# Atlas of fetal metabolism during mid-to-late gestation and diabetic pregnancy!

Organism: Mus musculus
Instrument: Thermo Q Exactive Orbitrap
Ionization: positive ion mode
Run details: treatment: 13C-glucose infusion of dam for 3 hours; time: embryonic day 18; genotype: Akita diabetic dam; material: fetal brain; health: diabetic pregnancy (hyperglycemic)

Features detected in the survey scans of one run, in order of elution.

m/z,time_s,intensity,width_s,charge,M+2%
146.165,278,2.2e4,51,-,-
205.121,281,1.5e5,29,-,-
85.028,281,1.2e5,13,-,-
198.087,281,9.7e4,29,-,-
202.118,281,9.0e4,32,-,-
353.201,281,7.4e4,22,-,-
514.311,281,7.1e4,35,1,-
121.036,281,6.1e4,29,-,-
161.092,281,4.3e4,16,-,-
100.111,281,4.0e4,32,-,-
455.222,281,3.7e4,13,-,-
207.126,281,2.2e4,22,-,-
133.099,284,2.0e5,41,-,-
132.106,284,1.9e5,32,-,-
118.105,284,1.6e5,13,-,-
244.089,284,9.5e4,29,-,-
204.144,284,8.7e4,19,-,-
132.112,284,7.5e4,48,-,-
413.141,284,7.4e4,25,-,-
322.160,284,6.2e4,25,-,-
266.124,284,3.9e4,13,-,-
127.123,284,3.8e4,16,-,-
222.107,288,2.0e5,35,1,-
118.076,288,1.9e5,32,-,-
132.123,288,1.4e5,38,-,-
204.103,288,7.5e4,16,-,-
190.082,288,6.8e4,22,-,-
186.112,288,6.7e4,32,-,-
193.154,288,6.4e4,19,-,-
132.089,288,6.1e4,35,-,-
130.050,291,2.1e5,44,-,-
118.050,291,2.1e5,19,-,-
118.097,291,1.7e5,28,-,-
400.182,291,1.6e5,22,-,-
187.108,291,1.4e5,32,-,-
268.103,291,7.5e4,28,-,-
119.103,291,7.2e4,16,-,-
321.201,291,6.9e4,19,-,-
132.110,291,6.6e4,35,-,-
172.040,291,5.8e4,25,-,-
444.269,291,3.7e4,32,-,-
324.128,291,3.7e4,70,-,-
392.147,291,3.2e4,16,-,-
416.027,291,2.8e4,41,-,-
91.286,291,2.5e4,48,-,-
320.181,294,2.2e5,25,1,-
307.043,294,1.3e5,25,-,-
150.063,294,1.3e5,28,-,-
368.148,294,8.3e4,19,-,-
132.091,294,7.0e4,38,-,-
292.150,294,6.6e4,28,-,-
209.068,294,5.0e4,76,-,-
227.042,294,4.6e4,19,-,-
405.158,294,4.5e4,28,-,-
194.022,294,4.5e4,19,-,-
184.062,294,4.0e4,32,-,-
86.076,294,2.8e4,35,-,-
86.088,294,2.0e4,38,-,-
211.069,297,2.2e5,25,-,-
338.137,297,1.4e5,22,-,-
418.138,297,1.3e5,22,-,-
176.139,297,9.4e4,32,-,-
102.055,297,7.4e4,25,-,-
423.183,297,6.8e4,63,-,-
388.189,297,6.8e4,28,-,-
112.087,297,6.3e4,195,-,-
312.110,297,6.2e4,35,1,-
288.191,297,4.1e4,25,-,-
217.064,297,3.4e4,28,-,-
320.163,297,2.3e4,16,-,-
150.064,300,2.1e5,25,-,-
150.050,300,8.7e4,22,-,-
172.060,300,7.9e4,28,-,-
150.033,300,7.0e4,22,-,-
150.046,300,5.3e4,19,-,-
280.138,303,1.2e5,35,1,-
341.135,303,1.2e5,25,-,-
205.173,303,1.1e5,28,-,-
431.168,303,1.0e5,16,-,-
393.176,303,9.3e4,22,-,-
151.055,303,8.5e4,28,-,-
354.147,303,8.5e4,19,-,-
336.176,303,3.3e4,19,-,-
166.053,303,3.3e4,34,-,-
236.112,303,3.0e4,25,-,-
193.133,303,2.5e4,53,-,-
159.076,303,2.5e4,31,-,-
171.076,303,2.5e4,19,-,-
144.081,306,2.0e5,25,-,-
114.066,306,2.0e5,25,-,-
118.066,306,1.9e5,22,-,-
150.053,306,1.8e5,28,-,-
170.060,306,1.1e5,25,-,-
258.108,306,1.0e5,28,-,-
212.130,306,9.1e4,32,-,-
249.060,306,7.5e4,19,-,-
136.042,306,7.4e4,25,-,-
375.202,306,7.3e4,22,-,-
372.150,306,5.9e4,34,-,-
217.118,306,5.7e4,38,-,-
150.071,306,5.3e4,25,-,-
150.085,306,4.7e4,16,-,-
106.050,306,4.6e4,22,-,-
286.159,306,3.6e4,25,-,-
329.004,306,2.7e4,53,-,-
420.196,306,2.1e4,44,-,-
189.067,306,2.0e4,19,-,-
150.011,310,1.8e5,19,-,-
159.091,310,1.5e5,25,-,-
205.021,310,1.1e5,25,-,-
212.083,310,9.7e4,19,-,-
119.016,310,9.6e4,22,-,-
218.113,310,9.4e4,25,-,-
206.095,310,8.1e4,54,-,-
308.160,310,7.4e4,22,-,-
138.012,310,6.7e4,28,-,-
138.038,310,5.5e4,19,-,-
114.055,310,5.2e4,25,-,-
138.099,310,5.1e4,16,-,-
227.063,310,4.3e4,28,-,-
143.072,310,4.2e4,13,-,-
154.044,310,4.1e4,38,-,-
261.180,310,3.0e4,22,-,-
227.113,310,2.7e4,38,-,-
123.055,310,2.2e4,44,-,-
191.110,310,2.1e4,41,-,-
74.024,310,2.0e4,31,-,-
245.160,313,1.6e5,28,-,-
150.037,313,1.0e5,13,-,-
191.055,313,9.1e4,22,-,-
205.063,313,7.5e4,28,-,-
147.076,313,6.7e4,34,-,-
199.063,313,6.7e4,22,-,-
201.087,313,4.9e4,31,-,-
443.228,313,4.5e4,28,-,-
188.001,313,4.2e4,22,-,-
129.066,313,3.1e4,25,-,-
176.092,313,3.0e4,50,-,-
208.081,313,2.9e4,16,-,-
188.041,313,2.8e4,25,-,-
310.175,313,2.4e4,12,-,-
244.117,313,2.4e4,38,-,-
270.144,313,2.0e4,16,-,-
178.086,313,1.8e4,19,-,-
415.210,313,1.7e4,19,-,-
213.123,316,1.8e5,72,-,-
205.082,316,1.6e5,28,-,-
232.117,316,6.1e4,25,-,-
182.048,316,4.5e4,19,-,-
512.172,316,3.5e4,12,-,-
135.101,316,3.4e4,47,-,-
426.186,316,3.3e4,19,-,-
257.124,316,2.4e4,31,-,-
208.092,316,1.9e4,16,-,-
332.184,316,1.6e4,16,-,-
350.102,319,2.3e5,16,-,-
332.146,319,2.2e5,19,1,-
448.182,319,9.9e4,19,-,-
146.081,319,9.5e4,25,-,-
261.144,319,8.5e4,28,-,-
138.072,319,5.3e4,28,-,-
239.008,319,4.9e4,31,-,-
301.011,319,4.5e4,22,-,-
342.201,319,2.9e4,28,-,-
201.128,319,2.3e4,22,-,-
538.095,319,1.9e4,19,-,-
456.103,319,1.9e4,22,-,-
246.133,319,1.8e4,44,-,-
203.183,319,1.6e4,38,-,-
228.232,319,1.4e4,38,-,-
455.180,322,2.3e5,22,1,-
218.078,322,2.1e5,22,-,-
434.121,322,1.9e5,25,1,-
224.112,322,1.9e5,31,1,-
423.078,322,1.7e5,22,1,-
444.137,322,1.6e5,19,-,-
304.115,322,1.5e5,19,-,-
212.012,322,1.5e5,38,-,-
401.096,322,1.0e5,16,-,-
212.112,322,7.2e4,28,-,-
188.128,322,5.9e4,28,-,-
217.068,322,5.6e4,28,-,-
245.016,322,5.5e4,28,-,-
359.184,322,5.4e4,15,-,-
162.112,322,5.0e4,34,-,-
445.060,322,4.3e4,22,-,-
279.029,322,3.8e4,15,-,-
295.128,322,3.7e4,22,-,-
371.157,322,3.6e4,18,-,-
197.058,322,3.2e4,38,-,-
260.069,322,3.1e4,18,-,-
245.089,322,2.9e4,25,-,-
266.102,322,2.7e4,19,-,-
119.070,322,2.5e4,22,-,-
104.082,322,2.1e4,44,-,-
212.069,322,2.0e4,38,-,-
404.984,322,1.9e4,25,-,-
113.060,322,1.2e4,28,-,-
222.097,325,1.5e5,38,-,-
84.081,325,1.1e5,9,-,-
212.131,325,9.7e4,38,-,-
348.141,325,5.7e4,15,-,-
327.007,325,5.3e4,38,-,-
212.052,325,4.4e4,69,-,-
212.117,325,3.5e4,44,-,-
212.074,325,3.4e4,50,-,-
322.160,325,2.5e4,25,-,-
306.165,325,2.2e4,22,-,-
238.128,325,1.5e4,28,-,-
199.169,325,1.5e4,25,-,-
227.069,325,1.3e4,16,-,-
212.059,328,1.4e5,41,-,-
217.154,328,1.3e5,25,-,-
212.084,328,1.2e5,54,-,-
266.074,328,1.1e5,34,-,-
212.086,328,1.1e5,28,-,-
398.166,328,6.3e4,19,-,-
339.175,328,5.4e4,22,-,-
174.149,328,5.4e4,53,-,-
353.191,328,3.7e4,31,-,-
312.164,328,3.5e4,16,-,-
396.107,328,3.3e4,16,-,-
422.104,328,2.9e4,12,-,-
203.102,328,2.5e4,34,-,-
334.160,328,2.1e4,16,-,-
761.585,328,1.8e4,16,-,-
148.144,328,1.7e4,15,-,-
334.175,331,1.6e5,22,1,-
212.127,331,1.5e5,44,-,-
368.217,331,1.2e5,28,-,-
356.217,331,1.1e5,25,1,-
130.065,331,6.8e4,44,-,-
266.124,331,6.4e4,19,-,-
292.150,331,6.3e4,22,-,-
159.113,331,5.8e4,233,-,-
158.045,331,5.6e4,25,-,-
130.159,331,4.9e4,32,-,-
212.136,331,4.7e4,51,-,-
254.124,331,3.4e4,19,-,-
408.107,331,2.6e4,16,-,-
278.123,331,2.5e4,16,-,-
197.053,331,2.4e4,22,-,-
104.099,331,2.2e4,25,-,-
200.121,331,2.2e4,16,-,-
298.161,331,1.3e4,16,-,-
304.150,334,1.3e5,19,1,-
212.015,334,1.2e5,38,-,-
244.110,334,6.3e4,25,-,-
238.074,334,5.0e4,25,-,-
348.176,334,4.1e4,16,-,-
176.128,334,4.0e4,76,-,-
481.191,334,3.3e4,16,-,-
186.076,334,3.0e4,38,-,-
323.163,334,2.8e4,28,-,-
282.048,334,2.6e4,28,-,-
352.112,334,2.0e4,16,-,-
216.030,334,1.8e4,19,-,-
374.155,334,1.5e4,13,-,-
374.094,334,1.4e4,16,-,-
223.074,334,1.3e4,16,-,-
131.083,338,2.0e5,22,-,-
351.175,338,1.6e5,22,-,-
300.191,338,1.5e5,19,1,-
364.170,338,6.4e4,16,-,-
245.076,338,4.8e4,28,-,-
284.088,338,3.6e4,16,-,-
196.063,338,3.4e4,19,-,-
233.149,338,3.3e4,22,-,-
434.104,338,3.0e4,13,-,-
352.170,338,2.5e4,16,-,-
112.076,338,2.4e4,22,-,-
188.103,338,2.1e4,16,-,-
72.088,338,1.9e4,13,-,-
198.123,338,1.9e4,28,-,-
172.036,338,1.8e4,16,-,-
135.066,338,1.7e4,22,-,-
442.253,338,1.6e4,19,-,-
301.150,338,1.6e4,25,-,-
130.082,341,2.3e5,32,-,-
259.165,341,1.8e5,16,1,-
267.058,341,1.6e5,32,-,-
212.175,341,1.5e5,32,-,-
281.135,341,1.3e5,19,-,-
130.080,341,1.2e5,25,-,-
130.096,341,9.0e4,19,-,-
130.078,341,8.6e4,13,-,-
410.225,341,8.4e4,16,-,-
117.067,341,6.4e4,13,-,-
378.132,341,5.8e4,25,-,-
155.010,341,3.6e4,16,-,-
196.097,341,3.5e4,25,-,-
116.143,341,2.9e4,19,-,-
478.145,341,2.9e4,19,-,-
448.191,341,2.7e4,16,-,-
281.146,341,2.6e4,13,-,-
177.087,341,2.4e4,22,-,-
288.202,341,2.3e4,35,-,-
283.032,341,2.2e4,13,-,-
357.201,341,2.0e4,19,-,-
247.128,341,2.0e4,25,-,-
130.072,344,2.2e5,16,1,-
152.068,344,1.7e5,26,-,-
359.155,344,8.8e4,19,-,-
194.102,344,7.2e4,47,-,-
130.075,344,6.1e4,22,-,-
215.139,344,4.2e4,54,-,-
257.074,344,4.0e4,23,-,-
235.092,344,3.0e4,22,-,-
457.189,344,2.5e4,19,-,-
207.124,344,2.1e4,38,-,-
192.123,344,2.0e4,16,-,-
435.207,344,1.8e4,13,-,-
106.086,347,3.1e4,114,-,-
170.067,347,2.9e4,13,-,-
391.283,347,2.9e4,88,-,-
216.123,347,2.8e4,29,-,-
208.063,347,2.3e4,19,-,-
316.115,351,8.9e4,16,-,-
337.160,351,7.0e4,19,-,-
267.120,351,6.3e4,19,-,-
170.116,351,4.9e4,50,-,-
170.150,351,4.0e4,60,-,-
163.053,351,3.3e4,22,-,-
320.159,351,2.9e4,25,-,-
160.097,354,1.7e5,41,-,-
117.060,354,1.2e5,19,-,-
157.097,354,8.8e4,47,-,-
381.179,354,7.4e4,22,-,-
160.034,354,6.7e4,13,-,-
253.115,354,6.6e4,19,-,-
136.021,354,5.1e4,192,-,-
354.202,357,1.5e5,31,-,-
498.278,357,5.4e4,25,-,-
420.318,357,4.9e4,301,-,-
170.033,357,4.7e4,19,-,-
355.186,357,2.1e4,19,-,-
190.049,357,2.0e4,66,-,-
232.131,360,1.3e5,19,-,-
213.094,360,1.1e5,29,-,-
154.026,360,7.2e4,22,-,-
231.225,360,4.8e4,13,-,-
111.055,360,4.4e4,259,-,-
90.092,360,2.8e4,173,-,-
158.092,363,1.7e5,25,-,-
123.044,363,1.3e5,25,-,-
182.015,363,1.1e5,31,-,-
309.147,363,9.8e4,28,-,-
284.098,363,9.4e4,22,-,-
244.129,363,6.9e4,28,-,-
224.058,363,4.2e4,25,-,-
70.064,363,4.0e4,19,-,-
306.080,363,3.5e4,18,-,-
261.120,363,2.8e4,22,-,-
229.154,366,2.2e5,28,-,-
204.063,366,1.9e5,25,1,-
115.050,366,1.9e5,28,-,-
147.044,366,1.5e5,22,-,-
297.144,366,1.4e5,28,-,-
313.152,366,1.3e5,18,-,-
219.134,366,1.2e5,34,-,-
286.176,366,1.2e5,37,-,-
119.049,366,1.2e5,25,-,-
226.045,366,1.0e5,28,-,-
220.037,366,7.2e4,21,-,-
180.069,366,5.8e4,21,-,-
171.089,366,5.4e4,56,-,-
183.078,366,5.1e4,25,-,-
272.079,366,3.9e4,28,-,-
190.143,366,3.5e4,12,-,-
97.992,366,3.0e4,91,-,-
350.101,369,2.0e5,25,-,-
254.123,369,9.7e4,28,-,-
182.145,369,9.5e4,34,-,-
182.056,369,7.5e4,25,-,-
116.097,369,6.0e4,34,-,-
369.212,369,5.7e4,28,-,-
276.066,369,5.5e4,21,-,-
363.154,369,5.3e4,19,-,-
160.157,372,1.5e5,21,-,-
393.168,372,1.5e5,28,-,-
371.112,372,1.2e5,25,-,-
162.124,372,1.1e5,28,-,-
160.139,372,1.1e5,22,-,-
182.147,372,1.0e5,28,-,-
372.083,372,6.3e4,15,-,-
144.065,372,6.0e4,31,-,-
182.054,372,5.8e4,34,-,-
160.161,372,5.7e4,25,-,-
203.102,372,4.5e4,31,-,-
162.157,372,3.9e4,15,-,-
160.112,375,2.2e5,25,-,-
188.035,375,9.3e4,19,-,-
160.142,375,7.5e4,19,-,-
182.108,375,6.2e4,31,-,-
279.101,375,4.0e4,28,-,-
344.133,375,3.8e4,25,-,-
208.190,375,2.6e4,44,-,-
333.168,378,2.2e5,28,-,-
213.063,378,1.3e5,21,-,-
145.097,378,5.7e4,28,-,-
